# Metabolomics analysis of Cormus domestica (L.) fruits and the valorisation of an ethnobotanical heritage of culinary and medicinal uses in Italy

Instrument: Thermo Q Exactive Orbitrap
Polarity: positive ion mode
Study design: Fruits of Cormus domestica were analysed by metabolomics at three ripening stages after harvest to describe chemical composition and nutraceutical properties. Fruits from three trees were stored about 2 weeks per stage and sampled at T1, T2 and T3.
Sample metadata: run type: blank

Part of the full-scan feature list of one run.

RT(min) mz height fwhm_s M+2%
8.67 184.9769 4.6e5 183 -
8.67 273.2057 3.6e5 2 -
8.67 251.1977 7.5e5 5 -
8.68 319.0785 2.9e5 20 -
8.69 281.1509 4.5e5 2 -
8.70 251.1614 8.1e5 10 -
8.70 274.2738 3.6e5 3 -
8.71 177.9805 1.8e6 205 -
8.71 172.1693 1.1e6 3 -
8.71 305.1720 5.7e5 3 -
8.71 194.1512 5.5e5 3 -
8.71 149.0181 3.9e5 5 -
8.71 152.9505 2.9e5 164 -
8.72 273.1094 1.0e6 3 -
8.72 149.0230 7.7e5 10 -
8.72 130.9649 5.1e5 3 -
8.74 201.1959 4.3e5 2 -
8.75 329.2295 6.1e5 4 -
8.76 130.9649 4.8e5 2 -
8.77 323.1615 5.1e5 4 -
8.78 197.1534 9.2e5 3 -
8.78 315.1564 4.5e5 3 -
8.78 219.1350 3.6e5 2 -
8.78 149.0178 3.2e5 3 -
8.79 313.1982 3.0e5 3 -
8.80 233.1510 6.8e5 5 -
8.81 211.1691 7.0e5 6 -
8.81 276.2295 3.3e5 25 -
8.81 230.2475 2.8e5 2 -
8.81 323.1826 3.5e5 33 -
8.82 365.2295 4.8e5 6 -
8.82 141.9584 1.5e6 3 -
8.82 130.9650 5.3e5 4 -
8.83 207.1351 1.1e6 3 -
8.83 149.0177 3.9e5 7 -
8.83 159.0156 2.8e5 19 -
8.83 321.1668 3.9e5 3 -
8.84 203.1792 4.0e5 3 -
8.85 221.1896 5.4e5 3 -
8.85 243.1352 5.4e5 8 -
8.85 285.2897 3.9e5 3 -
8.86 223.1682 3.1e5 32 -
8.87 141.9583 1.4e6 2 -
8.87 228.1955 1.3e6 4 -
8.87 312.1931 3.0e5 2 -
8.87 186.1850 1.5e6 3 -
8.87 208.1668 6.3e5 3 -
8.87 186.2214 5.7e5 3 -
8.87 355.2450 3.4e5 2 -
8.89 301.2846 1.7e6 3 -
8.89 241.1769 1.3e6 3 -
8.89 219.1951 6.5e5 3 -
8.89 310.2350 3.1e5 2 -
8.89 165.0912 2.9e5 55 -
8.89 102.0548 2.8e5 32 -
8.90 247.1666 1.1e6 3 -
8.90 367.2450 6.5e5 10 -
8.90 259.1901 3.2e5 6 -
8.90 313.2347 2.7e5 16 -
8.90 265.1407 7.7e5 4 -
8.90 149.0181 4.3e5 6 -
8.91 255.1351 3.1e5 2 -
8.92 670.3732 3.7e5 3 -
8.92 165.9875 2.8e5 7 -
8.93 257.2108 6.4e5 5 -
8.93 141.9584 1.4e6 5 -
8.93 265.1771 1.3e6 5 -
8.93 329.2084 3.0e5 3 -
8.94 243.1952 4.0e5 10 -
8.94 198.1850 9.7e5 3 -
8.94 135.1166 6.4e5 3 -
8.94 220.1668 6.3e5 3 -
8.94 347.1248 5.1e5 3 -
8.95 221.1170 1.3e6 2 -
8.95 191.1791 7.4e5 3 -
8.95 331.1876 6.0e5 3 -
8.95 223.2053 4.1e5 3 -
8.95 265.1561 3.5e5 2 -
8.95 336.2528 3.5e5 2 -
8.95 203.1065 3.0e5 2 -
8.95 321.2033 2.8e5 16 -
8.95 294.2061 1.3e6 2 -
8.95 259.1302 9.4e5 2 -
8.95 105.0334 4.4e5 4 -
8.95 149.0181 4.4e5 3 -
8.95 322.2370 3.2e5 2 -
8.95 273.1457 2.8e5 3 -
8.96 283.1877 4.9e5 4 -
8.96 315.1563 4.4e5 3 -
8.97 267.1564 1.5e6 5 -
8.98 311.1614 1.1e6 3 -
8.98 289.1787 7.7e5 6 -
8.98 130.9649 4.4e5 2 -
8.98 319.2241 3.2e5 3 -
8.98 325.1616 3.5e5 3 -
8.98 163.1325 3.4e5 8 -
9.00 398.3108 4.7e5 3 -
9.01 263.1614 6.1e5 5 -
9.01 275.1163 4.7e5 3 -
9.01 130.9650 4.3e5 7 -
9.01 291.1565 3.9e5 4 -
9.01 193.1585 2.8e5 18 -
9.02 259.1666 1.9e6 3 -
9.02 221.1507 5.0e5 3 -
9.02 225.1455 4.0e5 4 -
9.02 96.0442 2.8e5 7 -
9.02 141.9583 1.3e6 1 -
9.02 269.1720 1.3e6 3 -
9.02 209.1534 9.1e5 3 -
9.02 223.2052 4.6e5 3 -
9.02 181.1584 3.2e5 27 -
9.03 325.1982 1.6e6 3 -
9.03 191.1791 7.4e5 3 -
9.03 231.1352 5.6e5 3 -
9.03 265.1561 4.5e5 2 -
9.03 200.2006 4.0e5 4 -
9.03 297.1458 3.7e5 3 -
9.03 452.8697 6.8e5 3 -
9.03 209.1897 5.9e5 3 -
9.03 454.8666 4.9e5 3 -
9.03 450.8728 3.1e5 2 -
9.04 335.1824 5.4e5 2 -
9.04 288.2530 4.6e5 3 -
9.04 229.2271 3.8e5 3 -
9.04 430.8878 2.9e5 2 -
9.05 141.9583 1.4e6 2 -
9.05 221.1897 9.8e5 3 -
9.05 149.0181 3.9e5 2 -
9.05 261.1823 5.9e5 5 -
9.07 241.1769 5.7e5 3 -
9.07 343.2088 4.3e5 2 -
9.08 225.1828 3.8e5 16 -
9.08 188.1643 3.5e5 27 -
9.09 283.2245 3.1e5 26 -
9.09 267.1564 1.6e6 3 -
9.09 259.1302 7.0e5 3 -
9.09 292.2244 6.6e5 5 -
9.09 293.2085 6.4e5 4 -
9.09 336.1414 3.3e5 2 -
9.10 325.1982 1.8e6 3 -
9.10 245.1745 5.4e5 3 -
9.10 272.2582 4.2e5 3 -
9.10 320.2429 3.2e5 2 -
9.11 219.1379 4.1e5 3 -
9.11 142.1589 3.0e5 2 -
9.12 349.0597 9.1e5 3 -
9.12 327.0778 7.0e5 3 -
9.13 243.1952 3.6e5 6 -
9.13 203.0523 3.2e5 148 -
9.14 141.9584 1.4e6 5 -
9.14 267.1929 6.3e5 8 -
9.14 238.2162 5.1e5 3 -
9.15 235.1692 2.0e6 3 -
9.15 257.1509 2.8e5 3 -
9.16 331.1877 1.3e6 3 -
9.16 309.1823 6.0e5 2 -
9.16 365.1356 2.3e6 3 -
9.16 163.0752 7.6e5 3 -
9.16 345.2743 2.9e5 2 -
9.17 271.1665 1.4e6 3 -
9.17 263.1979 6.6e5 8 -
9.17 338.2663 3.1e5 1 -
9.17 277.1796 2.5e6 3 -
9.17 161.0959 8.2e5 4 -
9.17 337.0745 6.1e5 16 -
9.18 203.1064 4.0e5 3 -
9.18 169.0860 3.1e5 10 -
9.18 177.9805 1.8e6 10 -
9.20 349.2345 4.6e5 3 -
9.20 186.1850 2.9e5 2 -
9.21 245.1745 3.6e5 2 -
9.21 292.2245 3.0e5 2 -
9.22 287.1979 1.2e6 3 -
9.23 265.2159 6.7e5 3 -
9.23 337.2345 2.9e5 7 -
9.23 301.1772 1.1e6 3 -
9.23 378.3209 7.7e5 3 -
9.23 296.2214 5.2e5 3 -
9.24 261.1246 8.8e5 3 -
9.24 119.0854 8.8e5 3 -
9.24 240.2317 5.4e5 3 -
9.24 383.2763 3.6e5 2 -
9.24 281.1721 1.6e6 3 -
9.24 294.2402 6.0e5 3 -
9.24 259.1901 5.6e5 3 -
9.24 273.2056 3.9e5 3 -
9.24 381.2506 3.3e5 3 -
9.24 241.1792 3.3e5 14 -
9.24 231.1587 3.1e5 3 -
9.25 141.9584 1.4e6 4 -
9.25 169.0859 2.9e5 3 -
9.27 141.9583 1.4e6 2 -
9.27 219.1740 8.6e5 5 -
9.27 311.2193 3.2e5 4 -
9.28 267.1563 1.2e6 3 -
9.29 245.1744 3.7e5 3 -
9.30 292.2244 3.0e5 1 -
9.30 96.0442 3.1e5 18 -
9.31 221.1507 1.2e6 3 -
9.31 457.2766 8.6e5 3 -
